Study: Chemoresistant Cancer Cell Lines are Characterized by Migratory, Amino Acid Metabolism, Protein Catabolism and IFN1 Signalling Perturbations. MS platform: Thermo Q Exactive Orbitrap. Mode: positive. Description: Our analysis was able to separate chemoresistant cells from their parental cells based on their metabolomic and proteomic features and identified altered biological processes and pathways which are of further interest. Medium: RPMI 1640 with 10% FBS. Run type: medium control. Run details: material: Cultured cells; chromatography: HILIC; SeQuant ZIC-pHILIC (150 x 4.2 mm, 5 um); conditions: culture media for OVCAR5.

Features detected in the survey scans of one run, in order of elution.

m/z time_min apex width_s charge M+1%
144.936 11.48 8.7e5 15 - -
244.878 11.48 8.4e5 13 - -
242.880 11.48 6.8e5 12 - -
513.674 11.48 5.4e5 20 - -
421.054 11.48 4.8e5 6 - -
145.004 11.50 1.4e6 5 - -
215.035 11.50 9.2e5 27 - -
277.229 11.50 5.1e5 31 - -
333.811 11.53 1.2e6 17 - -
419.056 11.53 6.0e5 28 - -
221.035 11.53 4.9e5 13 - -
511.677 11.53 4.7e5 16 - -
422.744 11.54 1.2e6 14 - -
424.742 11.54 1.1e6 18 - -
335.809 11.54 9.4e5 15 - -
195.122 11.56 8.7e5 17 - -
291.032 11.57 1.0e6 31 - -
127.050 11.57 9.9e5 16 - -
418.045 11.57 5.8e5 20 - -
145.005 11.59 1.3e6 14 - -
455.181 11.59 1.1e6 13 - -
347.041 11.59 7.1e5 14 - -
396.063 11.59 5.4e5 23 - -
267.079 11.59 5.1e5 19 - -
238.991 11.60 9.3e5 13 - -
146.961 11.60 6.7e5 15 - -
331.813 11.60 6.5e5 26 - -
247.129 11.60 5.5e5 19 - -
119.016 11.63 2.3e6 15 - -
162.113 11.63 1.1e6 15 - -
273.108 11.63 5.0e5 18 - -
136.043 11.65 1.1e6 14 - -
270.135 11.68 2.0e6 10 - -
253.109 11.68 9.4e5 8 - -
244.066 11.68 9.0e5 15 - -
488.181 11.68 7.0e5 12 - -
148.068 11.68 5.2e5 24 - -
100.051 11.68 4.7e5 11 - -
249.021 11.69 1.0e6 15 - -
170.081 11.69 6.2e5 26 - -
